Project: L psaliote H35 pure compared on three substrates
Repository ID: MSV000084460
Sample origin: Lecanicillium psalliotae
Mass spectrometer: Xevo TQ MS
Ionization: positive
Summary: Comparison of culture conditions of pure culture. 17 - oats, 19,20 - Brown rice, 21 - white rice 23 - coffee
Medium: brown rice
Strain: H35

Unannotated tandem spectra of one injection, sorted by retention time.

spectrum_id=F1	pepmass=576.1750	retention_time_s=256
| m/z | norm. int. |
| --- | --- |
| 135.0406 | 20 |
| 154.0847 | 35 |
| 297.0700 | 22 |
| 305.1438 | 24 |
| 351.0778 | 24 |
| 355.0843 | 20 |
| 377.0710 | 28 |
| 379.0789 | 36 |
| 397.0934 | 100 |
| 398.1031 | 27 |
| 406.1534 | 19 |
| 423.0674 | 56 |
| 424.0891 | 26 |
| 431.1458 | 19 |
| 463.0744 | 32 |
| 465.0768 | 35 |
| 512.1342 | 22 |
| 558.1412 | 26 |
END

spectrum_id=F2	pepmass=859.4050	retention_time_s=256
| m/z | norm. int. |
| --- | --- |
| 135.0447 | 26 |
| 140.0726 | 22 |
| 166.0498 | 18 |
| 288.1208 | 15 |
| 419.1091 | 57 |
| 421.1267 | 18 |
| 447.1053 | 55 |
| 531.1318 | 18 |
| 545.1456 | 21 |
| 652.1793 | 31 |
| 653.1888 | 18 |
| 666.2018 | 31 |
| 667.2006 | 18 |
| 670.1924 | 100 |
| 671.1963 | 47 |
| 684.2172 | 39 |
| 685.2028 | 24 |
| 702.2172 | 16 |
END

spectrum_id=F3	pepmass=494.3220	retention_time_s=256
| m/z | norm. int. |
| --- | --- |
| 110.0736 | 3 |
| 120.0796 | 4 |
| 137.0611 | 3 |
| 180.0662 | 3 |
| 281.0826 | 3 |
| 327.0716 | 3 |
| 344.1234 | 3 |
| 381.1393 | 3 |
| 398.1222 | 10 |
| 406.3065 | 6 |
| 436.1174 | 3 |
| 448.3115 | 5 |
| 450.1310 | 3 |
| 452.3138 | 3 |
| 453.3146 | 3 |
| 476.3145 | 4 |
| 478.1223 | 6 |
| 494.3199 | 100 |
END

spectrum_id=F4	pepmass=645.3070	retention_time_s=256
| m/z | norm. int. |
| --- | --- |
| 154.0881 | 7 |
| 294.1676 | 8 |
| 395.1237 | 19 |
| 423.1215 | 11 |
| 427.1481 | 27 |
| 428.1482 | 9 |
| 453.1588 | 6 |
| 455.1470 | 36 |
| 456.1371 | 8 |
| 483.1745 | 30 |
| 484.1765 | 12 |
| 485.1918 | 11 |
| 487.1697 | 100 |
| 488.1744 | 26 |
| 519.1713 | 14 |
| 551.2003 | 11 |
| 627.2477 | 18 |
| 628.2524 | 9 |
END

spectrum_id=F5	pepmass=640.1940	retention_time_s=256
| m/z | norm. int. |
| --- | --- |
| 109.0307 | 21 |
| 140.0670 | 28 |
| 154.0869 | 27 |
| 180.0639 | 48 |
| 262.1054 | 25 |
| 368.0904 | 21 |
| 391.0817 | 28 |
| 395.0769 | 27 |
| 397.0939 | 76 |
| 407.0766 | 25 |
| 436.0650 | 31 |
| 463.0623 | 76 |
| 467.0473 | 31 |
| 468.0469 | 28 |
| 484.0743 | 23 |
| 509.0547 | 100 |
| 576.1470 | 33 |
| 622.1420 | 21 |
END

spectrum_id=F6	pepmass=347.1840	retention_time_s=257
| m/z | norm. int. |
| --- | --- |
| 267.0612 | 12 |
| 279.0656 | 16 |
| 294.0974 | 14 |
| 295.0535 | 11 |
| 295.1005 | 12 |
| 304.1020 | 11 |
| 305.0792 | 10 |
| 315.0514 | 12 |
| 321.0750 | 100 |
| 322.0698 | 11 |
| 323.0872 | 38 |
| 328.1126 | 14 |
| 330.1341 | 31 |
| 330.2048 | 22 |
| 331.0820 | 29 |
| 331.1600 | 19 |
| 333.0765 | 14 |
| 347.1875 | 20 |
END

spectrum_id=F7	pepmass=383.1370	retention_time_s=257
| m/z | norm. int. |
| --- | --- |
| 272.0625 | 35 |
| 300.0414 | 38 |
| 313.0626 | 35 |
| 323.0541 | 54 |
| 339.0810 | 64 |
| 340.0882 | 39 |
| 355.0834 | 51 |
| 355.1222 | 50 |
| 365.0751 | 43 |
| 365.2142 | 74 |
| 366.1428 | 66 |
| 366.2058 | 50 |
| 367.0402 | 41 |
| 367.0772 | 100 |
| 367.1715 | 78 |
| 368.1057 | 38 |
| 369.0952 | 39 |
| 369.1887 | 39 |
END

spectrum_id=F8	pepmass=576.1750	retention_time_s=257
| m/z | norm. int. |
| --- | --- |
| 135.0430 | 19 |
| 154.0846 | 40 |
| 180.0667 | 51 |
| 379.0792 | 54 |
| 395.0728 | 33 |
| 397.0898 | 100 |
| 398.0991 | 36 |
| 422.1231 | 19 |
| 423.0723 | 61 |
| 427.2071 | 21 |
| 434.0846 | 28 |
| 463.0686 | 28 |
| 464.0847 | 20 |
| 490.1083 | 28 |
| 516.1498 | 19 |
| 530.1440 | 20 |
| 558.1354 | 25 |
| 561.1845 | 25 |
END

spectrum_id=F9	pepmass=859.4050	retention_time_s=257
| m/z | norm. int. |
| --- | --- |
| 135.0454 | 22 |
| 140.0725 | 31 |
| 154.0877 | 25 |
| 180.0648 | 24 |
| 262.1058 | 19 |
| 419.1194 | 21 |
| 447.1065 | 60 |
| 503.1320 | 24 |
| 505.1465 | 36 |
| 531.1234 | 27 |
| 652.1838 | 27 |
| 666.1843 | 29 |
| 670.1894 | 100 |
| 671.1937 | 68 |
| 684.2061 | 66 |
| 685.2076 | 21 |
| 688.2000 | 19 |
| 842.2828 | 20 |
END

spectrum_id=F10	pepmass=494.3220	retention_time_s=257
| m/z | norm. int. |
| --- | --- |
| 111.0797 | 26 |
| 120.0814 | 77 |
| 137.0585 | 91 |
| 162.0919 | 33 |
| 208.1319 | 76 |
| 226.1452 | 27 |
| 302.1364 | 30 |
| 310.0834 | 39 |
| 314.1039 | 26 |
| 338.0743 | 94 |
| 342.0983 | 29 |
| 344.0663 | 27 |
| 344.1472 | 96 |
| 345.1451 | 33 |
| 398.1162 | 35 |
| 425.0864 | 28 |
| 479.1482 | 29 |
| 494.3208 | 100 |
END

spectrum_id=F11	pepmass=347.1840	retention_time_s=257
| m/z | norm. int. |
| --- | --- |
| 237.0918 | 6 |
| 259.0867 | 6 |
| 265.0826 | 7 |
| 288.0759 | 9 |
| 293.0810 | 9 |
| 294.0727 | 7 |
| 295.0945 | 15 |
| 305.0797 | 9 |
| 307.0569 | 18 |
| 309.0705 | 6 |
| 321.0744 | 100 |
| 322.0747 | 23 |
| 323.0905 | 32 |
| 330.1712 | 9 |
| 331.0672 | 8 |
| 331.0849 | 11 |
| 331.1952 | 7 |
| 333.0770 | 14 |
END

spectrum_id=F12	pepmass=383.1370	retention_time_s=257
| m/z | norm. int. |
| --- | --- |
| 224.0900 | 33 |
| 266.1049 | 27 |
| 271.0630 | 29 |
| 285.0905 | 41 |
| 296.1000 | 29 |
| 297.0797 | 41 |
| 323.0921 | 41 |
| 331.1940 | 29 |
| 337.1032 | 53 |
| 339.0923 | 100 |
| 339.1135 | 36 |
| 365.0598 | 27 |
| 365.0996 | 32 |
| 367.0422 | 27 |
| 367.0840 | 52 |
| 368.1227 | 35 |
| 369.1597 | 27 |
| 383.1332 | 41 |
END

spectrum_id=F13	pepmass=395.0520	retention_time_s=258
| m/z | norm. int. |
| --- | --- |
| 295.0605 | 10 |
| 296.0667 | 14 |
| 297.0750 | 18 |
| 309.0758 | 6 |
| 321.0761 | 8 |
| 323.0558 | 14 |
| 323.0930 | 5 |
| 324.0626 | 35 |
| 325.0687 | 15 |
| 338.0792 | 9 |
| 339.0847 | 16 |
| 349.0700 | 6 |
| 351.0869 | 10 |
| 366.0736 | 8 |
| 367.0815 | 100 |
| 368.0842 | 22 |
| 369.0931 | 8 |
| 377.2789 | 6 |
END

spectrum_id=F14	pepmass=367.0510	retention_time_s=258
| m/z | norm. int. |
| --- | --- |
| 268.0722 | 10 |
| 269.0802 | 21 |
| 279.0653 | 21 |
| 293.0830 | 16 |
| 295.0600 | 54 |
| 296.0667 | 67 |
| 297.0748 | 77 |
| 298.0805 | 12 |
| 321.0742 | 34 |
| 323.0542 | 25 |
| 323.0921 | 15 |
| 324.0622 | 100 |
| 325.0667 | 20 |
| 338.0790 | 19 |
| 339.0841 | 35 |
| 340.0870 | 9 |
| 349.0701 | 11 |
| 351.0847 | 13 |
END

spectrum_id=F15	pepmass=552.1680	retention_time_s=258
| m/z | norm. int. |
| --- | --- |
| 140.0704 | 9 |
| 297.0744 | 7 |
| 309.0735 | 4 |
| 323.0546 | 7 |
| 323.0901 | 4 |
| 324.0613 | 15 |
| 325.0677 | 9 |
| 338.0769 | 4 |
| 339.0838 | 10 |
| 345.2514 | 7 |
| 349.0670 | 4 |
| 351.0856 | 5 |
| 366.0719 | 4 |
| 367.0808 | 100 |
| 368.0844 | 21 |
| 369.0878 | 7 |
| 395.0760 | 25 |
| 396.0795 | 5 |
END

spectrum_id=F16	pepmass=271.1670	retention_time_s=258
| m/z | norm. int. |
| --- | --- |
| 109.0659 | 6 |
| 154.0856 | 6 |
| 200.1308 | 100 |
| 201.1366 | 9 |
| 217.1315 | 8 |
| 227.0665 | 6 |
| 227.1098 | 7 |
| 229.1005 | 9 |
| 242.0952 | 18 |
| 243.1020 | 6 |
| 243.1882 | 8 |
| 244.0895 | 6 |
| 245.0991 | 8 |
| 253.0720 | 9 |
| 255.1026 | 7 |
| 257.1049 | 7 |
| 258.1792 | 7 |
| 271.1702 | 9 |
END

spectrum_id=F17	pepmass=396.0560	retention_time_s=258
| m/z | norm. int. |
| --- | --- |
| 295.0606 | 14 |
| 296.0674 | 16 |
| 297.0741 | 20 |
| 309.0755 | 8 |
| 321.0743 | 10 |
| 323.0544 | 16 |
| 323.0934 | 9 |
| 324.0627 | 44 |
| 325.0672 | 17 |
| 338.0782 | 10 |
| 339.0864 | 13 |
| 340.0919 | 7 |
| 351.0854 | 13 |
| 366.0732 | 10 |
| 367.0811 | 100 |
| 368.0854 | 31 |
| 369.0928 | 11 |
| 377.2790 | 15 |
END

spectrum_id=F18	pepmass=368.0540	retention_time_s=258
| m/z | norm. int. |
| --- | --- |
| 269.0768 | 20 |
| 279.0630 | 23 |
| 283.0581 | 12 |
| 283.0978 | 13 |
| 293.0804 | 16 |
| 295.0585 | 36 |
| 296.0666 | 75 |
| 297.0725 | 70 |
| 321.0764 | 41 |
| 322.0780 | 12 |
| 323.0553 | 23 |
| 323.0887 | 12 |
| 324.0621 | 100 |
| 325.0656 | 35 |
| 339.0854 | 37 |
| 340.0911 | 16 |
| 349.0675 | 15 |
| 351.0881 | 14 |
END

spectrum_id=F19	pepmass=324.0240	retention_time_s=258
| m/z | norm. int. |
| --- | --- |
| 208.0968 | 10 |
| 223.0792 | 10 |
| 241.0839 | 9 |
| 251.0686 | 14 |
| 253.0935 | 15 |
| 264.0865 | 17 |
| 267.0645 | 18 |
| 268.0698 | 21 |
| 281.0417 | 18 |
| 281.0782 | 26 |
| 283.0556 | 10 |
| 295.0573 | 43 |
| 295.0971 | 15 |
| 296.0696 | 100 |
| 297.0701 | 33 |
| 307.0693 | 10 |
| 309.0755 | 92 |
| 310.0797 | 14 |
END

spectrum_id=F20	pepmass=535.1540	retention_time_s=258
| m/z | norm. int. |
| --- | --- |
| 135.0433 | 50 |
| 140.0697 | 42 |
| 154.0864 | 24 |
| 309.0756 | 32 |
| 323.0881 | 46 |
| 339.0826 | 26 |
| 341.1023 | 23 |
| 351.0876 | 32 |
| 367.0818 | 88 |
| 382.1273 | 23 |
| 408.1018 | 25 |
| 422.1263 | 24 |
| 425.1164 | 27 |
| 435.0707 | 100 |
| 437.0892 | 31 |
| 488.1195 | 29 |
| 518.1937 | 29 |
| 535.1613 | 47 |
END

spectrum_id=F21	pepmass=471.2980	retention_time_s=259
| m/z | norm. int. |
| --- | --- |
| 135.0436 | 27 |
| 154.0847 | 18 |
| 180.0620 | 17 |
| 201.0909 | 17 |
| 233.0805 | 88 |
| 267.0188 | 17 |
| 299.0922 | 27 |
| 300.1236 | 15 |
| 311.0776 | 18 |
| 325.0703 | 22 |
| 345.1292 | 26 |
| 352.0556 | 19 |
| 358.1339 | 18 |
| 373.1287 | 100 |
| 374.1319 | 25 |
| 453.2647 | 17 |
| 454.1834 | 17 |
| 454.2776 | 28 |
END

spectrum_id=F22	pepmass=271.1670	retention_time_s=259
| m/z | norm. int. |
| --- | --- |
| 137.0632 | 49 |
| 178.0065 | 51 |
| 187.0742 | 98 |
| 199.1187 | 52 |
| 200.1296 | 82 |
| 213.0927 | 49 |
| 215.0330 | 58 |
| 215.0628 | 49 |
| 227.1020 | 100 |
| 228.1030 | 59 |
| 232.0673 | 51 |
| 243.0626 | 77 |
| 244.1378 | 53 |
| 245.0620 | 57 |
| 245.1168 | 56 |
| 252.1059 | 53 |
| 255.0681 | 55 |
| 255.1131 | 64 |
END

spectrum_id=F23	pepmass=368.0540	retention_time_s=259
| m/z | norm. int. |
| --- | --- |
| 195.0685 | 40 |
| 269.0782 | 29 |
| 279.0671 | 40 |
| 283.0942 | 31 |
| 296.0665 | 63 |
| 297.0767 | 100 |
| 309.0756 | 27 |
| 321.0767 | 48 |
| 321.1147 | 28 |
| 323.0966 | 42 |
| 324.0613 | 92 |
| 324.1031 | 28 |
| 325.0638 | 28 |
| 326.0710 | 41 |
| 330.0938 | 29 |
| 339.0876 | 61 |
| 351.0816 | 28 |
| 352.1232 | 27 |
END

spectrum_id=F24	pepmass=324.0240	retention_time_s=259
| m/z | norm. int. |
| --- | --- |
| 239.0688 | 21 |
| 247.0666 | 22 |
| 264.0799 | 34 |
| 268.0740 | 30 |
| 269.0830 | 36 |
| 281.0794 | 23 |
| 284.1326 | 32 |
| 295.0657 | 33 |
| 295.1004 | 32 |
| 296.0688 | 61 |
| 296.1022 | 20 |
| 297.0735 | 29 |
| 298.0796 | 26 |
| 306.1287 | 26 |
| 307.0589 | 31 |
| 307.0981 | 45 |
| 309.0768 | 100 |
| 310.0836 | 33 |
END

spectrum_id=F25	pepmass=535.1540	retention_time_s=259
| m/z | norm. int. |
| --- | --- |
| 135.0453 | 13 |
| 137.0597 | 9 |
| 154.0859 | 10 |
| 323.0916 | 13 |
| 339.0819 | 14 |
| 358.1590 | 9 |
| 367.0802 | 14 |
| 408.1075 | 32 |
| 422.1342 | 9 |
| 425.1332 | 52 |
| 432.3192 | 13 |
| 435.0648 | 13 |
| 461.1512 | 9 |
| 496.1837 | 10 |
| 517.2288 | 11 |
| 517.2575 | 9 |
| 518.2114 | 100 |
| 519.2161 | 33 |
END

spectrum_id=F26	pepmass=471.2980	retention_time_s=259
| m/z | norm. int. |
| --- | --- |
| 180.0678 | 24 |
| 219.1024 | 25 |
| 233.0797 | 35 |
| 288.1091 | 27 |
| 299.0926 | 21 |
| 300.1229 | 50 |
| 345.1337 | 22 |
| 352.0533 | 31 |
| 373.0971 | 100 |
| 373.1321 | 54 |
| 374.1307 | 23 |
| 384.1371 | 25 |
| 399.0561 | 23 |
| 426.1903 | 21 |
| 428.1539 | 33 |
| 453.1964 | 64 |
| 454.1836 | 26 |
| 454.2075 | 30 |
END

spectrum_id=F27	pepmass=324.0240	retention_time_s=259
| m/z | norm. int. |
| --- | --- |
| 138.0569 | 26 |
| 222.0824 | 34 |
| 251.1040 | 24 |
| 252.0941 | 29 |
| 253.0860 | 20 |
| 267.0952 | 26 |
| 269.0766 | 24 |
| 281.0453 | 19 |
| 281.0790 | 25 |
| 282.0699 | 29 |
| 284.1291 | 19 |
| 295.0980 | 20 |
| 296.0702 | 30 |
| 297.0748 | 35 |
| 299.0922 | 29 |
| 307.0941 | 45 |
| 309.0733 | 100 |
| 310.0778 | 30 |
END

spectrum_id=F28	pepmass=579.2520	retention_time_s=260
| m/z | norm. int. |
| --- | --- |
| 345.1013 | 5 |
| 383.1560 | 11 |
| 401.1678 | 5 |
| 434.0799 | 3 |
| 466.1813 | 5 |
| 468.1270 | 3 |
| 488.1524 | 7 |
| 518.2128 | 5 |
| 533.2258 | 5 |
| 535.2438 | 8 |
| 536.2374 | 4 |
| 543.2080 | 89 |
| 544.2119 | 33 |
| 545.2123 | 7 |
| 551.2330 | 9 |
| 561.2183 | 100 |
| 562.2217 | 36 |
| 563.2217 | 6 |
END

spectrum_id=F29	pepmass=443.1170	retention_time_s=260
| m/z | norm. int. |
| --- | --- |
| 302.0459 | 26 |
| 312.0309 | 24 |
| 330.0409 | 67 |
| 336.2516 | 21 |
| 340.0271 | 100 |
| 341.0239 | 22 |
| 357.0267 | 43 |
| 358.0365 | 70 |
| 378.2620 | 32 |
| 382.2573 | 32 |
| 396.0540 | 34 |
| 400.2721 | 26 |
| 402.1006 | 33 |
| 414.0615 | 39 |
| 415.1338 | 23 |
| 424.0492 | 72 |
| 425.0504 | 22 |
| 428.0788 | 66 |
END

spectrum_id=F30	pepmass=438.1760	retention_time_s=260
| m/z | norm. int. |
| --- | --- |
| 219.1053 | 17 |
| 243.1034 | 15 |
| 257.1153 | 19 |
| 286.1095 | 13 |
| 325.1086 | 31 |
| 330.0440 | 20 |
| 340.0266 | 83 |
| 357.0295 | 26 |
| 358.0376 | 31 |
| 378.2641 | 15 |
| 382.2522 | 13 |
| 386.0345 | 18 |
| 396.0520 | 29 |
| 400.2651 | 15 |
| 407.2893 | 46 |
| 414.0618 | 42 |
| 424.0465 | 100 |
| 438.1800 | 15 |
END

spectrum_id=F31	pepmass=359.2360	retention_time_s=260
| m/z | norm. int. |
| --- | --- |
| 160.1002 | 38 |
| 230.1764 | 61 |
| 231.1854 | 100 |
| 232.1895 | 14 |
| 272.2173 | 32 |
| 273.1208 | 14 |
| 273.1964 | 18 |
| 288.1845 | 30 |
| 294.2374 | 16 |
| 320.1058 | 96 |
| 322.1949 | 16 |
| 340.2390 | 17 |
| 341.1718 | 16 |
| 341.2543 | 23 |
| 342.1418 | 14 |
| 343.0797 | 32 |
| 343.2302 | 17 |
| 346.1237 | 16 |
END

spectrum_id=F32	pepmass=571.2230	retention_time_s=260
| m/z | norm. int. |
| --- | --- |
| 123.1164 | 10 |
| 202.1061 | 23 |
| 216.0997 | 5 |
| 284.1842 | 3 |
| 311.0579 | 3 |
| 324.2163 | 24 |
| 325.2169 | 3 |
| 331.1806 | 6 |
| 371.2181 | 100 |
| 372.2175 | 22 |
| 397.2418 | 5 |
| 402.2131 | 4 |
| 475.1722 | 4 |
| 514.2049 | 4 |
| 524.3224 | 5 |
| 553.2480 | 4 |
| 556.2647 | 3 |
| 571.2192 | 4 |
END

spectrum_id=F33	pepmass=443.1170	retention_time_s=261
| m/z | norm. int. |
| --- | --- |
| 302.0472 | 18 |
| 312.0334 | 21 |
| 330.0419 | 68 |
| 331.0485 | 31 |
| 332.0472 | 15 |
| 340.0276 | 100 |
| 341.0337 | 25 |
| 357.0316 | 36 |
| 358.0368 | 66 |
| 359.0403 | 19 |
| 382.2642 | 15 |
| 386.0323 | 24 |
| 386.0686 | 20 |
| 396.0526 | 24 |
| 414.0642 | 47 |
| 415.0635 | 20 |
| 424.0488 | 88 |
| 425.0533 | 35 |
END

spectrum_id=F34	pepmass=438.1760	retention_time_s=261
| m/z | norm. int. |
| --- | --- |
| 286.1046 | 10 |
| 302.0472 | 17 |
| 312.0353 | 10 |
| 325.1091 | 11 |
| 330.0442 | 64 |
| 340.0279 | 88 |
| 351.0818 | 12 |
| 357.0320 | 38 |
| 358.0346 | 55 |
| 368.0579 | 13 |
| 386.0323 | 37 |
| 386.0773 | 14 |
| 396.0539 | 37 |
| 400.2658 | 13 |
| 407.2899 | 38 |
| 414.0620 | 65 |
| 423.2785 | 9 |
| 424.0477 | 100 |
END

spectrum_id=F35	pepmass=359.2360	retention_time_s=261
| m/z | norm. int. |
| --- | --- |
| 123.1151 | 44 |
| 147.0341 | 35 |
| 194.0776 | 40 |
| 246.0772 | 42 |
| 273.1964 | 100 |
| 301.1876 | 43 |
| 315.1490 | 35 |
| 318.0651 | 63 |
| 320.1055 | 75 |
| 320.1298 | 32 |
| 321.1079 | 48 |
| 332.1166 | 44 |
| 340.0301 | 38 |
| 342.0988 | 50 |
| 342.1318 | 31 |
| 343.0783 | 63 |
| 343.2318 | 44 |
| 344.1156 | 69 |
END

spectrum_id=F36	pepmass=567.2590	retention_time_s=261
| m/z | norm. int. |
| --- | --- |
| 172.0975 | 98 |
| 180.0628 | 30 |
| 192.0644 | 100 |
| 193.0670 | 25 |
| 279.1229 | 39 |
| 323.0914 | 36 |
| 325.0685 | 56 |
| 339.0882 | 36 |
| 351.0847 | 73 |
| 353.0984 | 72 |
| 354.1019 | 35 |
| 367.0760 | 38 |
| 371.2195 | 38 |
| 379.0786 | 37 |
| 397.0921 | 27 |
| 409.1675 | 49 |
| 550.1714 | 43 |
| 567.2622 | 29 |
END

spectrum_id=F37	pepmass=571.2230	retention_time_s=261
| m/z | norm. int. |
| --- | --- |
| 86.0957 | 19 |
| 123.1132 | 12 |
| 154.0872 | 11 |
| 180.0616 | 12 |
| 194.0818 | 11 |
| 199.1843 | 20 |
| 202.1082 | 28 |
| 216.1026 | 38 |
| 233.1230 | 14 |
| 302.0898 | 13 |
| 324.2139 | 18 |
| 331.1877 | 17 |
| 346.2142 | 14 |
| 360.0560 | 13 |
| 371.2161 | 100 |
| 372.2229 | 16 |
| 436.1347 | 11 |
| 458.1266 | 11 |
END

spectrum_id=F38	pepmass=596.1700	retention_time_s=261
| m/z | norm. int. |
| --- | --- |
| 86.0976 | 33 |
| 160.1323 | 25 |
| 170.0800 | 25 |
| 180.0645 | 31 |
| 183.1482 | 55 |
| 211.1425 | 85 |
| 257.1842 | 27 |
| 263.0509 | 38 |
| 323.0929 | 34 |
| 324.2250 | 69 |
| 325.2307 | 30 |
| 351.0854 | 100 |
| 381.0978 | 25 |
| 409.3145 | 45 |
| 437.3134 | 25 |
| 439.1010 | 26 |
| 485.1101 | 31 |
| 596.1693 | 26 |
END

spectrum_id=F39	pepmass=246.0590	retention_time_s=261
| m/z | norm. int. |
| --- | --- |
| 119.0488 | 7 |
| 124.0383 | 6 |
| 136.0755 | 5 |
| 138.0546 | 8 |
| 140.0712 | 4 |
| 161.0575 | 4 |
| 166.0495 | 6 |
| 188.0673 | 6 |
| 204.0956 | 6 |
| 217.0496 | 3 |
| 229.0466 | 5 |
| 230.0848 | 5 |
| 230.1084 | 4 |
| 231.0146 | 3 |
| 231.0646 | 4 |
| 231.0895 | 22 |
| 232.0965 | 100 |
| 233.0974 | 5 |
END

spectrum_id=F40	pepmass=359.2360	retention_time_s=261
| m/z | norm. int. |
| --- | --- |
| 142.1265 | 60 |
| 158.1233 | 66 |
| 188.1067 | 79 |
| 194.0764 | 92 |
| 230.1745 | 66 |
| 244.1969 | 93 |
| 247.0617 | 74 |
| 275.2069 | 100 |
| 300.0381 | 77 |
| 300.1133 | 67 |
| 303.2058 | 86 |
| 320.0669 | 59 |
| 333.0726 | 58 |
| 343.0800 | 60 |
| 343.2470 | 94 |
| 344.2202 | 72 |
| 345.0551 | 59 |
| 359.2372 | 96 |
END

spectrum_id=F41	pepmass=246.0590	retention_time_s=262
| m/z | norm. int. |
| --- | --- |
| 119.0490 | 4 |
| 124.0392 | 3 |
| 136.0766 | 2 |
| 138.0545 | 3 |
| 160.0752 | 2 |
| 166.0484 | 3 |
| 188.0703 | 4 |
| 194.0697 | 2 |
| 204.0984 | 2 |
| 218.0782 | 2 |
| 219.0691 | 2 |
| 229.0508 | 3 |
| 230.1077 | 2 |
| 231.0872 | 13 |
| 232.0959 | 100 |
| 232.1263 | 2 |
| 233.0942 | 2 |
| 246.0616 | 2 |
END

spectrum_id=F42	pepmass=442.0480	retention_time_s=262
| m/z | norm. int. |
| --- | --- |
| 151.0383 | 50 |
| 164.1058 | 100 |
| 165.1130 | 24 |
| 175.0808 | 37 |
| 179.1066 | 21 |
| 203.0691 | 24 |
| 221.1182 | 93 |
| 245.1133 | 23 |
| 261.1962 | 81 |
| 263.0880 | 20 |
| 330.0411 | 52 |
| 331.0522 | 21 |
| 340.0280 | 94 |
| 341.0298 | 22 |
| 358.0391 | 57 |
| 423.1036 | 35 |
| 424.0490 | 82 |
| 427.0780 | 21 |
END

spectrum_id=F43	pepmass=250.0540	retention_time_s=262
| m/z | norm. int. |
| --- | --- |
| 119.0490 | 3 |
| 160.0760 | 2 |
| 188.0707 | 5 |
| 232.0972 | 100 |
| 232.2244 | 1 |
| 233.1003 | 15 |
| 234.1040 | 2 |
END

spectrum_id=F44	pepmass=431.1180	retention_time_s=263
| m/z | norm. int. |
| --- | --- |
| 125.0627 | 7 |
| 137.0598 | 16 |
| 181.0481 | 10 |
| 235.0612 | 25 |
| 251.0542 | 11 |
| 263.0548 | 100 |
| 264.0575 | 12 |
| 277.0698 | 7 |
| 303.0497 | 24 |
| 341.1040 | 6 |
| 345.0611 | 12 |
| 369.0986 | 34 |
| 370.0997 | 7 |
| 387.1074 | 45 |
| 388.1118 | 14 |
| 395.1108 | 5 |
| 413.1257 | 4 |
| 414.1226 | 5 |
END

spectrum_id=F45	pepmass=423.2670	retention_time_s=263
| m/z | norm. int. |
| --- | --- |
| 95.0861 | 23 |
| 286.1049 | 48 |
| 298.1062 | 23 |
| 313.0233 | 21 |
| 325.1062 | 28 |
| 328.1185 | 41 |
| 351.0590 | 22 |
| 365.1038 | 37 |
| 366.0602 | 24 |
| 390.2657 | 57 |
| 395.1065 | 24 |
| 396.1515 | 27 |
| 405.0705 | 26 |
| 405.2731 | 23 |
| 407.2885 | 32 |
| 408.0984 | 100 |
| 408.1179 | 69 |
| 409.0987 | 59 |
END

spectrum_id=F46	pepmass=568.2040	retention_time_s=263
| m/z | norm. int. |
| --- | --- |
| 145.0484 | 33 |
| 154.0862 | 32 |
| 189.0868 | 20 |
| 202.1075 | 100 |
| 279.1201 | 20 |
| 311.0859 | 19 |
| 323.0910 | 18 |
| 351.0873 | 47 |
| 352.0873 | 19 |
| 353.0961 | 32 |
| 354.1030 | 38 |
| 366.0996 | 16 |
| 370.1052 | 18 |
| 370.1520 | 17 |
| 393.0968 | 20 |
| 397.0914 | 17 |
| 550.1656 | 37 |
| 551.2039 | 17 |
END

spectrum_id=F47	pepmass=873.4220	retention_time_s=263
| m/z | norm. int. |
| --- | --- |
| 109.0647 | 29 |
| 135.0422 | 43 |
| 154.0866 | 42 |
| 180.0660 | 37 |
| 262.1071 | 36 |
| 286.1004 | 28 |
| 288.1208 | 33 |
| 301.1070 | 28 |
| 367.0915 | 26 |
| 375.1161 | 25 |
| 447.1471 | 30 |
| 484.2258 | 25 |
| 492.1482 | 28 |
| 499.1515 | 34 |
| 500.1524 | 26 |
| 564.1881 | 100 |
| 684.2086 | 48 |
| 701.1851 | 30 |
END

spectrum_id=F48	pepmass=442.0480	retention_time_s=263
| m/z | norm. int. |
| --- | --- |
| 151.0404 | 36 |
| 179.1083 | 27 |
| 180.0642 | 31 |
| 203.0705 | 94 |
| 205.0512 | 22 |
| 219.1011 | 69 |
| 221.1176 | 70 |
| 263.0908 | 33 |
| 286.1061 | 34 |
| 287.1110 | 100 |
| 329.0986 | 23 |
| 340.0291 | 31 |
| 396.0544 | 25 |
| 414.0659 | 35 |
| 423.1143 | 22 |
| 423.1951 | 21 |
| 424.0479 | 39 |
| 442.0518 | 26 |
END

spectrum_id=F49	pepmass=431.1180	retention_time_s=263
| m/z | norm. int. |
| --- | --- |
| 137.0612 | 11 |
| 181.0510 | 15 |
| 235.0605 | 28 |
| 251.0538 | 13 |
| 263.0544 | 100 |
| 264.0577 | 20 |
| 275.0550 | 7 |
| 285.2336 | 7 |
| 303.0487 | 28 |
| 304.0515 | 9 |
| 331.0998 | 9 |
| 341.1058 | 6 |
| 345.0598 | 17 |
| 369.0977 | 35 |
| 370.1032 | 7 |
| 373.2367 | 6 |
| 387.1067 | 57 |
| 388.1104 | 15 |
END

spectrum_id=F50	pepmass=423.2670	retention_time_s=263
| m/z | norm. int. |
| --- | --- |
| 95.0481 | 45 |
| 147.0793 | 25 |
| 239.0656 | 27 |
| 253.1017 | 45 |
| 268.1000 | 28 |
| 284.1302 | 37 |
| 285.1267 | 26 |
| 286.1082 | 100 |
| 287.1071 | 29 |
| 326.1399 | 42 |
| 328.1153 | 64 |
| 329.1154 | 30 |
| 380.1142 | 40 |
| 404.1868 | 25 |
| 407.0668 | 35 |
| 407.2929 | 31 |
| 410.1198 | 32 |
| 423.2616 | 66 |
END

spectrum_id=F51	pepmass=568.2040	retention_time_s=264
| m/z | norm. int. |
| --- | --- |
| 154.0864 | 71 |
| 172.0957 | 54 |
| 202.1114 | 38 |
| 281.1144 | 26 |
| 310.0717 | 24 |
| 313.0597 | 35 |
| 323.0906 | 33 |
| 325.0650 | 39 |
| 325.1110 | 46 |
| 327.0884 | 47 |
| 351.0883 | 100 |
| 352.0883 | 34 |
| 353.0981 | 54 |
| 379.0806 | 29 |
| 397.0901 | 77 |
| 522.2220 | 26 |
| 550.1769 | 79 |
| 551.1809 | 41 |
END

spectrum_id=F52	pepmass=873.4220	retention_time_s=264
| m/z | norm. int. |
| --- | --- |
| 135.0441 | 50 |
| 154.0869 | 100 |
| 166.0503 | 49 |
| 180.0595 | 64 |
| 180.0700 | 58 |
| 258.1181 | 40 |
| 262.1107 | 76 |
| 288.1245 | 54 |
| 289.1258 | 42 |
| 447.1129 | 34 |
| 547.1210 | 48 |
| 564.1890 | 68 |
| 565.1898 | 44 |
| 604.2014 | 35 |
| 683.2094 | 35 |
| 684.2182 | 45 |
| 730.1969 | 40 |
| 760.2313 | 35 |
END

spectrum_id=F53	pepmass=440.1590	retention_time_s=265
| m/z | norm. int. |
| --- | --- |
| 95.0495 | 5 |
| 137.0602 | 5 |
| 164.1059 | 8 |
| 203.0680 | 6 |
| 204.0651 | 24 |
| 261.1979 | 9 |
| 286.1068 | 100 |
| 287.1115 | 24 |
| 300.0320 | 5 |
| 301.1067 | 7 |
| 312.0836 | 4 |
| 328.1158 | 7 |
| 356.0609 | 9 |
| 384.0570 | 8 |
| 385.0640 | 8 |
| 412.0473 | 8 |
| 422.1604 | 15 |
| 423.1644 | 5 |
END

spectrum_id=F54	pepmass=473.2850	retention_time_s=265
| m/z | norm. int. |
| --- | --- |
| 269.0830 | 17 |
| 295.0561 | 6 |
| 297.0760 | 10 |
| 301.1805 | 23 |
| 302.1837 | 8 |
| 307.0582 | 8 |
| 323.0584 | 10 |
| 325.0655 | 23 |
| 325.0849 | 8 |
| 326.0711 | 8 |
| 339.0466 | 13 |
| 353.0660 | 10 |
| 365.0327 | 10 |
| 369.0627 | 9 |
| 371.0635 | 8 |
| 397.0579 | 20 |
| 455.2807 | 13 |
| 473.2894 | 100 |
END

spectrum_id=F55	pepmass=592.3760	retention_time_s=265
| m/z | norm. int. |
| --- | --- |
| 154.0840 | 41 |
| 180.0636 | 46 |
| 216.0852 | 23 |
| 251.1360 | 28 |
| 288.1191 | 48 |
| 334.1628 | 26 |
| 365.0660 | 24 |
| 374.1272 | 27 |
| 392.1162 | 38 |
| 438.1497 | 31 |
| 481.0757 | 100 |
| 482.1066 | 24 |
| 503.1409 | 24 |
| 576.3644 | 26 |
| 577.2124 | 30 |
| 577.3057 | 26 |
| 578.1683 | 35 |
| 592.3774 | 38 |
END

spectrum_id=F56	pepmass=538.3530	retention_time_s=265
| m/z | norm. int. |
| --- | --- |
| 154.0773 | 8 |
| 198.0876 | 16 |
| 298.1976 | 12 |
| 338.2316 | 100 |
| 339.0870 | 12 |
| 339.2360 | 13 |
| 351.0800 | 8 |
| 368.1269 | 8 |
| 381.0984 | 9 |
| 393.3174 | 8 |
| 398.1179 | 34 |
| 409.0928 | 10 |
| 411.3241 | 11 |
| 427.1465 | 12 |
| 439.3204 | 8 |
| 463.1582 | 8 |
| 495.3743 | 14 |
| 521.1565 | 8 |
END

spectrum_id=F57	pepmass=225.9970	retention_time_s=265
| m/z | norm. int. |
| --- | --- |
| 165.0233 | 14 |
| 173.1103 | 29 |
| 183.0563 | 13 |
| 185.0578 | 9 |
| 185.1227 | 16 |
| 187.0521 | 10 |
| 188.0597 | 9 |
| 188.0714 | 10 |
| 193.0206 | 100 |
| 194.0249 | 14 |
| 199.0709 | 13 |
| 199.0810 | 11 |
| 199.1200 | 9 |
| 202.0882 | 10 |
| 209.0598 | 13 |
| 211.0317 | 42 |
| 211.0461 | 10 |
| 211.0760 | 11 |
END

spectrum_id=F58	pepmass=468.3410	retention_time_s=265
| m/z | norm. int. |
| --- | --- |
| 176.0870 | 3 |
| 203.0674 | 4 |
| 255.1036 | 3 |
| 275.0872 | 2 |
| 315.1276 | 3 |
| 351.0865 | 2 |
| 365.0654 | 2 |
| 384.0881 | 3 |
| 397.0420 | 3 |
| 407.0715 | 3 |
| 408.0854 | 3 |
| 423.2199 | 2 |
| 449.2378 | 2 |
| 450.0965 | 3 |
| 450.3520 | 3 |
| 452.1610 | 2 |
| 454.1877 | 2 |
| 468.3464 | 100 |
END

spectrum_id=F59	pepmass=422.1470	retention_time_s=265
| m/z | norm. int. |
| --- | --- |
| 204.0643 | 14 |
| 283.0945 | 25 |
| 284.0928 | 14 |
| 286.1079 | 100 |
| 287.1091 | 17 |
| 328.1176 | 68 |
| 329.1170 | 19 |
| 348.0627 | 17 |
| 349.0682 | 25 |
| 363.0815 | 12 |
| 364.0893 | 12 |
| 364.1049 | 16 |
| 365.0695 | 29 |
| 376.0544 | 16 |
| 391.0780 | 25 |
| 395.1128 | 32 |
| 405.2686 | 13 |
| 408.0855 | 14 |
END

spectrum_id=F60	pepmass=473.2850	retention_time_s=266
| m/z | norm. int. |
| --- | --- |
| 154.0848 | 9 |
| 161.1088 | 9 |
| 231.1116 | 11 |
| 244.0077 | 12 |
| 269.0794 | 12 |
| 301.1803 | 10 |
| 307.0601 | 9 |
| 323.0534 | 23 |
| 325.0716 | 17 |
| 331.1037 | 9 |
| 366.1643 | 9 |
| 397.0577 | 21 |
| 426.1929 | 10 |
| 432.1381 | 9 |
| 455.2754 | 12 |
| 456.2859 | 9 |
| 457.2991 | 10 |
| 473.2867 | 100 |
END
